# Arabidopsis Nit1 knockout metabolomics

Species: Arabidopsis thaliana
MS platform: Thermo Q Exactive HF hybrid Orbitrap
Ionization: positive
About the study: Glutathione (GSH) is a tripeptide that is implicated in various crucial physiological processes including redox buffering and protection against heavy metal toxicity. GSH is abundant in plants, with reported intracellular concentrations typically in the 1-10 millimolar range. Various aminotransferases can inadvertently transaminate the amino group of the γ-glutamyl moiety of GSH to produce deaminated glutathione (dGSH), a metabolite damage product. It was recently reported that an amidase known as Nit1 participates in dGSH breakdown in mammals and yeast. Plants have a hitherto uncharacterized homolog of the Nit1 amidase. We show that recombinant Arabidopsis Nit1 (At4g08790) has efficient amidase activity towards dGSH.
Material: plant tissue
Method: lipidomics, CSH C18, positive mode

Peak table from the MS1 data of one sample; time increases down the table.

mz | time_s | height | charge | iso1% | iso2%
366.2643 | 246 | 8.6e5 | - | - | -
156.1133 | 246 | 7.8e5 | 1 | 8 | -
551.4256 | 246 | 7.3e5 | 1 | 36 | -
561.4884 | 246 | 7.2e5 | 1 | 23 | -
715.5024 | 246 | 6.9e5 | - | - | -
838.5463 | 246 | 6.2e5 | 1 | 47 | -
798.5651 | 246 | 5.9e5 | 1 | 66 | -
311.2586 | 246 | 5.9e5 | - | - | -
543.4420 | 246 | 5.2e5 | 1 | 40 | -
761.4619 | 246 | 4.7e5 | 1 | 39 | -
806.5332 | 247 | 2.4e6 | 1 | 53 | -
236.0742 | 247 | 8.6e5 | - | - | -
350.2546 | 247 | 6.1e5 | 1 | 15 | -
205.0862 | 247 | 5.2e6 | - | - | -
717.4478 | 247 | 3.3e6 | 1 | 43 | 11
403.7706 | 247 | 3.3e6 | 2 | 46 | -
324.2173 | 247 | 2.0e6 | 1 | 21 | -
236.1679 | 247 | 1.7e6 | - | - | -
301.1411 | 247 | 1.5e6 | 1 | 14 | -
187.0619 | 247 | 8.3e5 | - | - | -
739.4306 | 247 | 6.4e5 | - | - | -
228.1052 | 247 | 4.9e5 | - | - | -
792.5603 | 248 | 1.7e6 | - | - | -
795.5035 | 248 | 1.0e6 | 1 | 54 | -
242.1210 | 248 | 5.4e5 | - | - | -
776.5206 | 248 | 2.3e6 | 1 | 41 | -
724.4915 | 248 | 1.2e6 | 1 | 51 | -
750.5053 | 248 | 1.1e6 | - | - | -
802.5954 | 248 | 8.3e5 | 1 | 41 | -
159.0112 | 248 | 5.3e5 | - | - | -
182.1275 | 248 | 5.0e5 | - | - | -
973.5856 | 248 | 5.0e5 | 1 | 55 | -
776.2330 | 249 | 3.1e6 | 1 | 62 | 59
909.5549 | 249 | 1.3e6 | 1 | 61 | -
893.5901 | 249 | 1.0e6 | 1 | 63 | -
521.4568 | 249 | 7.4e5 | 1 | 31 | -
968.6314 | 249 | 6.1e5 | 1 | 66 | -
194.1542 | 249 | 1.9e6 | - | - | -
214.0996 | 249 | 9.1e5 | - | - | -
206.0896 | 249 | 6.6e5 | - | - | -
214.1056 | 249 | 5.5e5 | - | - | -
418.3895 | 249 | 5.2e5 | - | - | -
217.0889 | 249 | 1.1e6 | - | - | -
767.4850 | 250 | 3.9e6 | 1 | 47 | -
575.4945 | 250 | 3.7e6 | 1 | 15 | -
904.5996 | 250 | 2.9e6 | 1 | 47 | -
188.6313 | 250 | 1.8e6 | - | - | -
806.5582 | 250 | 1.2e6 | 1 | 50 | -
188.6368 | 250 | 1.2e6 | - | - | -
698.4762 | 250 | 1.1e6 | 1 | 36 | -
812.5803 | 250 | 1.0e6 | 1 | 61 | -
188.8821 | 250 | 8.0e5 | - | - | -
439.3942 | 250 | 5.5e5 | 1 | 41 | -
188.8875 | 250 | 5.1e5 | - | - | -
670.4700 | 250 | 8.8e5 | - | - | -
143.3694 | 251 | 4.9e5 | - | - | -
686.4757 | 251 | 3.1e6 | 1 | 45 | -
810.5390 | 251 | 2.8e6 | 1 | 46 | -
787.4767 | 251 | 2.2e6 | 1 | 44 | -
435.3603 | 251 | 7.8e5 | - | - | -
822.5664 | 251 | 5.3e5 | - | - | -
572.4761 | 251 | 4.9e5 | - | - | -
765.5036 | 251 | 4.8e5 | - | - | -
793.5593 | 252 | 5.3e6 | - | - | -
695.4650 | 252 | 2.9e6 | 1 | 43 | -
597.4886 | 252 | 2.4e6 | - | - | -
788.5452 | 252 | 2.1e6 | 1 | 45 | -
604.4931 | 252 | 1.1e6 | - | - | -
772.5461 | 252 | 9.6e5 | - | - | -
447.3474 | 252 | 7.4e5 | - | - | -
192.8722 | 252 | 6.2e5 | - | - | -
191.8839 | 252 | 4.5e6 | - | - | -
749.5195 | 252 | 4.4e6 | 1 | 46 | 14
191.8895 | 252 | 3.0e6 | - | - | -
599.5051 | 252 | 1.9e6 | - | - | -
836.6259 | 252 | 1.2e6 | 1 | 74 | -
146.8640 | 252 | 1.2e6 | - | - | -
767.6551 | 252 | 1.0e6 | - | - | -
731.5100 | 252 | 9.5e5 | - | - | -
146.8676 | 252 | 8.3e5 | - | - | -
304.2076 | 252 | 7.8e5 | - | - | -
233.1902 | 252 | 7.0e5 | - | - | -
308.2952 | 252 | 6.6e5 | - | - | -
261.2214 | 252 | 5.9e5 | - | - | -
798.5630 | 252 | 5.9e5 | - | - | -
235.2060 | 252 | 5.3e5 | - | - | -
147.1150 | 252 | 4.8e5 | - | - | -
340.3580 | 252 | 5.9e5 | - | - | -
337.2738 | 253 | 3.7e6 | 1 | 25 | -
547.4723 | 253 | 3.0e6 | - | - | -
307.2270 | 253 | 2.8e6 | 1 | 24 | -
808.5569 | 253 | 9.6e5 | - | - | -
184.0735 | 254 | 3.2e6 | - | - | -
736.5140 | 254 | 2.8e6 | - | - | -
124.9999 | 254 | 1.3e6 | - | - | -
195.8876 | 254 | 6.0e5 | - | - | -
215.0877 | 254 | 7.1e5 | - | - | -
439.3785 | 254 | 3.8e6 | 1 | 30 | -
257.2113 | 255 | 4.3e6 | - | - | -
780.9566 | 255 | 1.7e6 | - | - | -
785.5672 | 255 | 1.3e6 | - | - | -
457.3899 | 255 | 1.3e6 | - | - | -
686.4770 | 256 | 5.1e6 | 1 | 30 | -
571.5126 | 256 | 2.2e6 | - | - | -
239.1534 | 256 | 2.2e6 | - | - | -
239.4044 | 256 | 1.2e6 | - | - | -
598.4909 | 256 | 1.1e6 | - | - | -
239.4112 | 256 | 5.8e5 | - | - | -
429.3733 | 257 | 4.9e6 | 1 | 28 | -
451.3577 | 257 | 4.2e6 | 1 | 34 | -
333.2428 | 257 | 2.4e6 | - | - | -
503.3733 | 257 | 1.2e6 | - | - | -
337.2741 | 258 | 3.4e6 | 1 | 18 | -
153.3678 | 258 | 2.9e6 | - | - | -
153.3718 | 258 | 2.1e6 | - | - | -
304.2121 | 258 | 2.1e6 | - | - | -
497.3112 | 258 | 1.5e6 | - | - | -
489.3577 | 258 | 1.5e6 | - | - | -
153.6188 | 258 | 1.3e6 | - | - | -
153.6222 | 258 | 8.6e5 | - | - | -
198.8896 | 258 | 4.9e5 | - | - | -
757.5239 | 258 | 3.2e6 | 1 | 52 | -
862.6413 | 258 | 1.9e6 | - | - | -
819.5723 | 259 | 3.6e6 | - | - | -
630.5093 | 259 | 1.8e6 | 1 | 64 | -
543.4054 | 259 | 1.2e6 | - | - | -
160.0758 | 259 | 1.6e6 | - | - | -
143.3727 | 259 | 1.4e6 | - | - | -
417.3155 | 259 | 1.2e6 | - | - | -
190.8845 | 259 | 6.6e5 | - | - | -
143.6234 | 259 | 6.1e5 | - | - | -
832.6086 | 259 | 4.8e5 | - | - | -
850.5974 | 259 | 5.2e6 | 1 | 57 | -
425.8016 | 259 | 4.3e6 | 2 | 39 | -
767.4845 | 259 | 2.5e6 | 1 | 39 | -
190.6286 | 259 | 2.4e6 | - | - | -
143.3693 | 259 | 2.3e6 | - | - | -
190.6340 | 259 | 1.5e6 | - | - | -
311.2588 | 259 | 1.3e6 | - | - | -
190.8796 | 259 | 1.2e6 | - | - | -
304.2092 | 259 | 1.1e6 | - | - | -
143.6203 | 259 | 1.0e6 | - | - | -
186.3724 | 259 | 6.2e5 | - | - | -
918.6144 | 260 | 1.7e6 | 1 | 46 | -
790.5618 | 261 | 2.0e6 | 1 | 68 | -
789.5387 | 261 | 5.2e5 | - | - | -
143.8766 | 261 | 4.9e5 | - | - | -
556.4574 | 261 | 1.4e6 | 1 | 37 | -
447.3472 | 261 | 7.1e5 | - | - | -
143.8734 | 261 | 6.4e5 | - | - | -
569.4355 | 261 | 5.4e5 | - | - | -
159.0112 | 261 | 5.4e5 | - | - | -
857.5164 | 262 | 7.4e5 | - | - | -
710.4765 | 262 | 6.0e5 | - | - | -
416.3890 | 262 | 5.8e5 | - | - | -
213.1363 | 262 | 5.1e5 | - | - | -
862.5720 | 262 | 4.9e5 | - | - | -
184.6235 | 262 | 2.5e6 | - | - | -
184.6287 | 262 | 1.7e6 | 2 | 12 | -
597.4880 | 262 | 1.5e6 | 1 | 50 | -
184.8742 | 262 | 1.1e6 | - | - | -
184.8795 | 262 | 7.2e5 | - | - | -
752.5225 | 263 | 3.2e6 | 1 | 40 | -
774.5649 | 263 | 1.6e6 | 1 | 40 | -
816.5164 | 263 | 4.0e6 | 1 | 57 | 14
641.5144 | 263 | 3.9e6 | 1 | 41 | 12
925.5317 | 263 | 8.1e5 | 1 | 57 | -
549.4884 | 263 | 7.9e5 | 1 | 38 | -
1010.6780 | 263 | 5.0e5 | - | - | -
716.5680 | 263 | 3.9e6 | 1 | 45 | 11
760.4871 | 263 | 2.0e6 | - | - | -
341.3054 | 263 | 1.5e6 | 1 | 29 | -
427.3786 | 263 | 5.6e5 | - | - | -
822.5652 | 264 | 4.4e6 | 1 | 50 | 16
411.7861 | 264 | 2.3e6 | 2 | 46 | -
930.6161 | 264 | 1.7e6 | 1 | 53 | -
944.6312 | 264 | 1.5e6 | 1 | 59 | 17
949.5871 | 264 | 1.1e6 | 1 | 58 | -
759.5026 | 264 | 1.0e6 | - | - | -
702.5512 | 264 | 6.6e5 | 1 | 51 | -
820.5540 | 264 | 5.6e5 | - | - | -
214.1020 | 264 | 1.3e6 | - | - | -
159.0304 | 264 | 8.4e5 | - | - | -
228.1051 | 264 | 5.6e5 | - | - | -
258.0978 | 264 | 5.1e5 | - | - | -
438.5037 | 265 | 1.2e6 | 1 | 33 | -
236.0741 | 265 | 8.2e5 | - | - | -
214.0741 | 265 | 5.4e5 | - | - | -
160.0229 | 265 | 5.2e5 | - | - | -
935.5718 | 265 | 1.2e6 | 1 | 53 | 28
785.5181 | 266 | 1.8e6 | 1 | 53 | 16
911.5719 | 266 | 1.4e6 | 1 | 50 | 14
771.5015 | 266 | 7.1e5 | 1 | 57 | 13
906.6178 | 266 | 7.1e5 | 1 | 61 | -
200.0739 | 266 | 6.8e5 | - | - | -
697.4814 | 266 | 2.6e6 | 1 | 35 | 10
599.5038 | 266 | 2.6e6 | 1 | 48 | -
905.5796 | 266 | 1.9e6 | 1 | 45 | -
671.4655 | 266 | 1.8e6 | 1 | 41 | 10
693.4478 | 266 | 1.7e6 | 1 | 34 | -
324.2172 | 266 | 1.6e6 | 1 | 22 | -
601.5190 | 266 | 1.1e6 | 1 | 39 | -
878.5761 | 266 | 9.7e5 | 1 | 53 | -
782.4967 | 266 | 5.9e5 | 1 | 53 | -
728.5240 | 266 | 5.6e5 | 1 | 39 | -
478.3897 | 266 | 5.2e5 | - | - | -
436.3423 | 266 | 4.9e5 | 1 | 42 | -
601.4838 | 266 | 4.8e5 | - | - | -
700.4924 | 266 | 4.6e6 | 1 | 33 | 12
719.4632 | 266 | 2.2e6 | 1 | 42 | 10
366.2642 | 266 | 1.0e6 | 1 | 23 | -
300.1447 | 266 | 9.9e5 | - | - | -
788.5458 | 266 | 9.0e5 | 1 | 41 | -
156.1133 | 266 | 8.2e5 | - | - | -
404.7783 | 267 | 5.3e6 | 2 | 46 | -
744.5535 | 267 | 1.5e6 | 1 | 17 | -
563.4680 | 267 | 1.2e6 | 1 | 43 | -
770.5798 | 267 | 1.1e6 | - | - | -
301.1409 | 267 | 9.1e5 | 1 | 18 | -
242.1208 | 267 | 6.0e5 | - | - | -
199.1887 | 267 | 1.8e6 | - | - | -
281.1653 | 267 | 5.9e5 | - | - | -
236.1678 | 268 | 1.8e6 | - | - | -
216.0948 | 268 | 8.2e5 | - | - | -
219.0477 | 268 | 7.6e5 | - | - | -
762.5546 | 268 | 2.6e6 | 1 | 59 | -
923.6002 | 268 | 2.3e6 | 1 | 61 | 20
214.0777 | 268 | 1.2e6 | - | - | -
561.4880 | 268 | 1.2e6 | 1 | 39 | -
928.5559 | 268 | 8.9e5 | 1 | 51 | 21
206.0895 | 268 | 7.3e5 | - | - | -
160.0758 | 269 | 2.4e6 | 1 | 16 | -
862.5721 | 269 | 4.2e6 | 1 | 52 | 20
531.4083 | 269 | 2.8e6 | 1 | 32 | -
395.3312 | 269 | 1.5e6 | 1 | 34 | -
750.5298 | 269 | 1.2e6 | 1 | 40 | -
188.0550 | 269 | 5.5e5 | - | - | -
547.4726 | 269 | 5.0e5 | 1 | 35 | -
872.6021 | 269 | 2.1e6 | 1 | 55 | 17
607.4346 | 269 | 5.7e5 | - | - | -
726.5076 | 270 | 2.2e6 | 1 | 47 | 12
630.5106 | 270 | 7.8e5 | 1 | 42 | -
543.4924 | 270 | 5.4e5 | 1 | 49 | -
150.0268 | 270 | 1.7e6 | - | - | -
769.5002 | 271 | 4.7e6 | 1 | 41 | -
424.7939 | 271 | 2.0e6 | 2 | 48 | -
906.6165 | 271 | 1.3e6 | 1 | 56 | 19
881.5228 | 271 | 1.0e6 | 1 | 69 | 47
970.6478 | 271 | 9.9e5 | 1 | 61 | 23
191.1325 | 271 | 5.4e5 | - | - | -
143.8732 | 271 | 5.3e5 | - | - | -
585.4518 | 271 | 5.3e5 | 1 | 45 | -
171.1492 | 271 | 4.9e5 | - | - | -
903.4900 | 271 | 4.9e5 | 1 | 60 | 55
397.3469 | 271 | 2.4e6 | 1 | 28 | -
406.7939 | 271 | 8.2e5 | - | - | -
761.5459 | 271 | 5.2e5 | - | - | -
786.5046 | 271 | 1.9e6 | 1 | 55 | -
812.5806 | 271 | 1.7e6 | 1 | 46 | -
444.4203 | 271 | 1.0e6 | 1 | 44 | -
734.5797 | 271 | 9.7e5 | 1 | 50 | -
591.4991 | 271 | 9.3e5 | - | - | -
409.3833 | 271 | 6.3e5 | - | - | -
816.6503 | 271 | 5.6e5 | - | - | -
601.5193 | 272 | 5.1e6 | 1 | 39 | 12
878.5764 | 272 | 4.3e6 | 1 | 51 | 18
784.5555 | 272 | 3.0e6 | 1 | 67 | 12
861.5501 | 272 | 2.1e6 | 1 | 41 | -
429.3730 | 272 | 1.5e6 | 1 | 37 | -
806.5773 | 272 | 7.6e5 | - | - | -
417.3367 | 272 | 7.5e5 | - | - | -
796.5948 | 272 | 4.5e6 | 1 | 45 | -
909.5010 | 272 | 9.7e5 | 1 | 64 | 31
701.4944 | 272 | 9.1e5 | - | - | -
806.5329 | 272 | 8.6e5 | - | - | -
445.3677 | 272 | 8.1e5 | - | - | -
747.6050 | 272 | 6.4e5 | 1 | 46 | -
925.5307 | 272 | 6.1e5 | - | - | -
718.5390 | 273 | 1.3e6 | 1 | 33 | -
774.5631 | 273 | 6.9e5 | - | - | -
403.7704 | 273 | 6.8e5 | 2 | 75 | -
563.4674 | 273 | 2.8e6 | - | - | -
307.2271 | 273 | 5.2e5 | - | - | -
337.2739 | 274 | 4.3e6 | - | - | -
309.2424 | 274 | 3.1e6 | - | - | -
192.1369 | 274 | 2.2e6 | - | - | -
810.5725 | 274 | 5.2e5 | - | - | -
571.4718 | 274 | 4.5e6 | 1 | 39 | -
192.1424 | 274 | 1.5e6 | - | - | -
192.3879 | 274 | 1.1e6 | - | - | -
774.2644 | 274 | 1.0e6 | - | - | -
739.4455 | 274 | 9.9e5 | - | - | -
192.3932 | 274 | 6.8e5 | - | - | -
189.6418 | 274 | 1.6e6 | - | - | -
184.0734 | 275 | 3.3e6 | - | - | -
311.2583 | 275 | 1.3e6 | - | - | -
124.9999 | 276 | 1.4e6 | - | - | -
782.1662 | 276 | 1.2e6 | - | - | -
215.0877 | 276 | 7.7e5 | - | - | -
313.2738 | 277 | 5.0e6 | - | - | -
573.4882 | 277 | 3.7e6 | 1 | 35 | -
233.1534 | 277 | 2.5e6 | - | - | -
233.1606 | 277 | 1.6e6 | - | - | -
233.4046 | 277 | 1.2e6 | - | - | -
196.1459 | 277 | 1.2e6 | - | - | -
786.5318 | 277 | 2.5e6 | - | - | -
233.4109 | 277 | 7.6e5 | - | - | -
804.5526 | 278 | 4.1e6 | 1 | 43 | -
937.5864 | 278 | 3.0e6 | 1 | 51 | -
782.9626 | 278 | 8.8e5 | - | - | -
589.5191 | 278 | 7.5e5 | - | - | -
413.8016 | 278 | 1.4e6 | - | - | -
891.5632 | 278 | 1.1e6 | - | - | -
570.5098 | 279 | 5.1e6 | 1 | 40 | -
826.5956 | 279 | 3.7e6 | 1 | 38 | -
963.6038 | 279 | 2.2e6 | 1 | 53 | -
618.5170 | 279 | 1.7e6 | - | - | -
599.5024 | 279 | 1.5e6 | 1 | 24 | -
750.5650 | 279 | 1.4e6 | - | - | -
806.5321 | 279 | 2.3e6 | 1 | 51 | -
336.2616 | 279 | 1.8e6 | - | - | -
414.3036 | 279 | 1.2e6 | - | - | -
339.2899 | 279 | 1.1e6 | - | - | -
233.1119 | 280 | 7.4e5 | - | - | -
198.6468 | 280 | 3.6e6 | - | - | -
777.5531 | 280 | 2.8e6 | 1 | 39 | -
198.8916 | 280 | 2.8e6 | - | - | -
198.8975 | 280 | 1.8e6 | - | - | -
137.3693 | 280 | 1.4e6 | - | - | -
864.6568 | 280 | 1.2e6 | - | - | -
137.3726 | 280 | 9.3e5 | - | - | -
697.4804 | 280 | 7.9e5 | - | - | -
184.6290 | 280 | 7.2e5 | - | - | -
153.8719 | 280 | 6.8e5 | - | - | -
184.6337 | 280 | 5.5e5 | - | - | -
821.5888 | 281 | 2.7e6 | - | - | -
743.4835 | 281 | 1.9e6 | - | - | -
919.5588 | 281 | 9.9e5 | - | - | -
632.5264 | 281 | 9.2e5 | - | - | -
601.4256 | 281 | 6.8e5 | - | - | -
808.5466 | 281 | 5.5e5 | - | - | -
179.1386 | 281 | 8.0e5 | - | - | -
186.1352 | 281 | 7.6e5 | - | - | -
186.1403 | 281 | 6.3e5 | - | - | -
815.5057 | 281 | 5.6e5 | - | - | -
179.1434 | 281 | 4.7e5 | - | - | -
258.0978 | 281 | 7.1e5 | - | - | -
601.5192 | 281 | 5.3e5 | - | - | -
187.0576 | 281 | 4.7e5 | - | - | -
790.5600 | 282 | 5.5e5 | - | - | -
324.2172 | 282 | 9.8e5 | - | - | -
920.6312 | 282 | 7.9e5 | - | - | -
698.5002 | 283 | 5.0e6 | 1 | 49 | 13
769.5004 | 283 | 1.4e6 | 1 | 36 | -
160.0229 | 283 | 6.9e5 | - | - | -
178.8743 | 284 | 1.9e6 | - | - | -
736.4906 | 284 | 1.6e6 | 1 | 51 | -
864.6197 | 284 | 8.8e5 | 1 | 59 | -
191.1326 | 284 | 7.0e5 | - | - | -
202.1428 | 284 | 6.0e5 | - | - | -
178.6235 | 284 | 4.4e6 | 2 | 12 | -
573.4878 | 284 | 3.0e6 | 1 | 38 | -
178.6286 | 284 | 2.8e6 | - | - | -
178.8793 | 284 | 1.2e6 | - | - | -
143.8732 | 284 | 7.0e5 | - | - | -
944.6467 | 284 | 6.0e5 | - | - | -
191.1379 | 284 | 5.1e5 | - | - | -
185.1274 | 285 | 3.1e6 | - | - | -
185.1328 | 285 | 1.9e6 | - | - | -
185.3782 | 285 | 1.4e6 | - | - | -
185.3835 | 285 | 8.4e5 | - | - | -
643.5291 | 285 | 5.6e5 | 1 | 40 | -
599.5032 | 285 | 1.6e6 | 1 | 40 | -
569.4358 | 286 | 2.6e6 | 1 | 47 | 11
754.5388 | 286 | 2.0e6 | 1 | 54 | -
854.5756 | 286 | 1.7e6 | - | - | -
706.5390 | 286 | 1.3e6 | 1 | 55 | -
837.5499 | 286 | 9.2e5 | - | - | -
860.6039 | 286 | 6.6e5 | - | - | -
989.6184 | 286 | 2.6e6 | 1 | 60 | 18
907.5597 | 286 | 5.8e5 | 1 | 53 | -
762.5047 | 287 | 3.9e6 | 1 | 42 | -
641.5146 | 287 | 2.6e6 | 1 | 40 | -
855.5803 | 287 | 1.0e6 | - | - | -
903.5644 | 287 | 2.3e6 | 1 | 65 | -
923.5165 | 287 | 2.1e6 | 1 | 69 | 38
760.5945 | 287 | 2.0e6 | 1 | 51 | 12
799.5342 | 287 | 1.3e6 | - | - | -
395.3676 | 287 | 1.0e6 | - | - | -
937.5880 | 287 | 9.6e5 | 1 | 58 | 19
478.3899 | 287 | 9.4e5 | 1 | 31 | -
838.5562 | 287 | 8.5e5 | 1 | 37 | -
461.3633 | 287 | 7.3e5 | 1 | 25 | -
713.4958 | 287 | 7.0e5 | - | - | -
281.1653 | 287 | 6.5e5 | - | - | -
710.4773 | 287 | 5.5e5 | - | - | -
761.5176 | 287 | 4.8e5 | - | - | -
200.0740 | 288 | 6.8e5 | - | - | -
156.1133 | 288 | 8.0e5 | - | - | -
214.0743 | 288 | 5.9e5 | - | - | -
